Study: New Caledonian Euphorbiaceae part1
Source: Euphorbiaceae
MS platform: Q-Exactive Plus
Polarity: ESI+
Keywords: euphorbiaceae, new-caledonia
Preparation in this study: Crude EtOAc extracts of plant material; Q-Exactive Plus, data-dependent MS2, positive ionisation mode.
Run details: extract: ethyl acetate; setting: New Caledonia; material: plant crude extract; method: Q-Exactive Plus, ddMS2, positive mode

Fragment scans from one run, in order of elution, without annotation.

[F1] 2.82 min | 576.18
(96.081,12.9)  (114.091,100.0)  (151.075,13.1)  (181.050,15.6)  (220.034,39.5)  (228.159,19.7)  (232.071,20.5)  (233.077,39.8)  (365.085,44.1)  (576.174,84.2)

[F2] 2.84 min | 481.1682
(66.058,9.0)  (66.061,4.1)  (96.081,4.9)  (114.091,100.0)  (188.071,4.3)  (209.164,6.0)  (228.158,8.1)  (276.096,28.7)  (277.105,32.6)  (481.165,21.4)

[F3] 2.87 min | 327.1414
(64.055,43.2)  (64.059,35.4)  (133.086,6.2)  (188.940,6.2)  (229.092,8.9)  (242.081,12.6)  (244.060,8.7)  (259.083,10.1)  (260.091,9.8)  (327.142,100.0)

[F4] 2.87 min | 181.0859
(65.039,15.4)  (91.055,17.0)  (93.070,29.5)  (110.036,11.1)  (121.065,43.6)  (121.101,11.5)  (149.059,11.5)  (166.062,32.2)  (171.065,27.5)  (181.085,100.0)

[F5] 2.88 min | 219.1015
(129.070,13.7)  (131.085,29.2)  (141.070,16.1)  (157.065,17.4)  (159.080,28.2)  (169.064,13.9)  (174.067,49.2)  (189.091,100.0)  (201.091,41.1)  (219.101,43.0)

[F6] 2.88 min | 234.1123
(88.040,16.7)  (91.055,11.6)  (119.086,15.3)  (131.049,7.6)  (131.085,13.9)  (132.081,12.2)  (134.096,71.9)  (160.112,100.0)  (206.117,25.1)  (234.112,22.3)

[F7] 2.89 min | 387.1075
(114.092,36.5)  (131.049,78.9)  (137.059,19.4)  (147.044,17.0)  (150.067,25.8)  (162.067,73.7)  (179.033,21.0)  (207.028,100.0)  (209.044,30.2)  (337.069,33.8)

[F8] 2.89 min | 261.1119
(131.086,7.2)  (141.070,8.5)  (159.080,12.2)  (169.065,8.5)  (170.073,7.0)  (174.067,8.7)  (186.067,15.4)  (189.091,40.2)  (201.091,100.0)  (219.101,57.6)

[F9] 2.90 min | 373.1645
(114.092,67.5)  (137.060,100.0)  (151.075,54.7)  (157.064,23.6)  (189.090,32.0)  (221.060,21.1)  (221.095,21.7)  (253.085,28.7)  (253.121,44.6)  (285.111,35.3)

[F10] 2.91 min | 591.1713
(64.936,18.6)  (114.091,12.4)  (131.049,29.9)  (150.067,6.4)  (161.060,22.7)  (162.067,100.0)  (163.075,5.8)  (207.028,19.9)  (209.044,14.6)  (337.070,96.2)

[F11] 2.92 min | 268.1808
(64.985,2.9)  (74.097,100.0)  (175.123,11.1)  (195.092,48.7)  (196.095,1.8)  (268.181,13.6)

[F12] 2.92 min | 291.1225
(131.086,16.4)  (159.080,18.4)  (170.073,15.8)  (187.075,22.6)  (189.091,13.8)  (199.075,13.8)  (216.078,27.4)  (231.101,82.3)  (249.112,100.0)  (291.122,31.6)

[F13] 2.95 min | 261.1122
(141.070,8.3)  (159.081,10.0)  (169.064,11.0)  (174.067,8.7)  (186.067,13.0)  (189.091,49.2)  (201.091,100.0)  (202.094,7.3)  (219.101,63.6)  (261.109,7.6)

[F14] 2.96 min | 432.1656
(114.092,68.6)  (131.049,28.7)  (137.059,5.1)  (145.065,14.7)  (150.068,5.4)  (161.060,22.2)  (162.067,100.0)  (207.029,18.5)  (277.049,5.0)  (337.070,82.5)

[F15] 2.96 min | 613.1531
(114.091,14.7)  (131.049,37.2)  (163.075,7.9)  (181.049,33.2)  (185.057,100.0)  (243.047,21.7)  (245.063,64.9)  (407.132,8.8)  (483.761,4.0)  (613.152,7.5)

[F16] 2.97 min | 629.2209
(80.874,4.7)  (114.091,8.3)  (120.036,4.3)  (137.060,20.5)  (448.705,3.9)  (502.803,5.0)  (569.195,24.7)  (615.366,4.6)  (629.220,100.0)

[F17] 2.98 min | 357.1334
(153.019,9.1)  (161.060,60.7)  (191.070,9.4)  (205.086,13.2)  (237.090,13.1)  (265.086,100.0)  (279.101,17.9)  (297.112,65.1)  (307.097,22.2)  (325.107,43.1)

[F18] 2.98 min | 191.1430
(69.034,20.4)  (81.070,19.4)  (107.086,46.9)  (109.101,22.8)  (121.101,29.4)  (131.086,29.5)  (133.101,86.1)  (135.080,26.6)  (173.133,41.7)  (191.143,100.0)

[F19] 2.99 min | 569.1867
(76.004,2.4)  (114.092,11.3)  (140.047,4.4)  (155.070,3.5)  (169.049,15.3)  (181.049,100.0)  (184.072,14.1)  (185.081,4.6)  (334.024,2.9)

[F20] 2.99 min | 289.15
(64.052,2.2)  (64.056,1.2)  (77.039,1.1)  (92.050,2.6)  (94.065,10.1)  (195.091,100.0)  (196.095,20.5)  (289.152,19.7)

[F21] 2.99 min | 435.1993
(98.930,3.9)  (98.967,3.8)  (114.092,15.9)  (123.056,5.3)  (245.063,23.6)  (362.359,4.0)  (373.252,3.7)  (375.215,4.8)  (403.461,4.4)  (435.196,100.0)

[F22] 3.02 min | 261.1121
(131.086,9.3)  (141.070,4.3)  (158.072,4.2)  (159.081,9.8)  (169.065,10.5)  (186.067,12.7)  (189.091,37.2)  (201.091,100.0)  (219.101,50.0)  (261.111,7.1)

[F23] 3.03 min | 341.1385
(114.091,37.1)  (137.059,100.0)  (175.075,20.6)  (187.075,27.4)  (189.090,22.3)  (239.070,22.0)  (263.105,28.6)  (270.088,22.9)  (271.096,41.4)  (291.100,76.0)

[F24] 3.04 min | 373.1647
(114.091,52.7)  (137.060,100.0)  (151.075,56.5)  (157.064,25.7)  (189.091,52.9)  (221.060,22.9)  (253.085,20.7)  (253.122,49.0)  (267.101,23.7)  (285.111,36.0)

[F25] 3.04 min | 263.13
(143.085,30.5)  (171.080,47.0)  (175.075,100.0)  (176.078,5.0)  (177.091,16.0)  (190.094,5.1)  (201.091,4.4)  (202.094,13.3)  (203.107,15.6)  (220.104,12.9)

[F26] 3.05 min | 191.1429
(69.034,19.4)  (107.086,40.4)  (121.101,29.4)  (131.085,40.0)  (133.101,59.0)  (135.080,20.0)  (145.101,19.3)  (149.096,18.7)  (173.132,40.2)  (191.143,100.0)

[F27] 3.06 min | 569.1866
(114.092,3.7)  (169.050,20.6)  (181.049,100.0)  (182.053,3.3)  (184.073,20.5)  (185.079,5.5)  (309.765,2.2)  (374.376,2.5)

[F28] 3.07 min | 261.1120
(141.070,10.9)  (159.080,11.4)  (169.064,11.6)  (170.072,7.6)  (174.067,9.6)  (186.067,16.2)  (189.091,44.6)  (201.091,100.0)  (219.101,57.6)  (261.108,7.4)

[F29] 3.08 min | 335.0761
(243.028,35.4)  (258.052,37.9)  (260.067,48.8)  (273.040,24.1)  (273.075,100.0)  (288.062,29.0)  (302.042,34.7)  (305.029,27.6)  (320.052,53.7)  (335.075,61.3)

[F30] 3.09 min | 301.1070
(67.055,25.5)  (69.034,26.9)  (97.029,16.6)  (109.101,30.6)  (149.059,56.5)  (151.039,24.4)  (177.054,100.0)  (199.148,19.7)  (241.085,17.4)  (269.080,31.6)
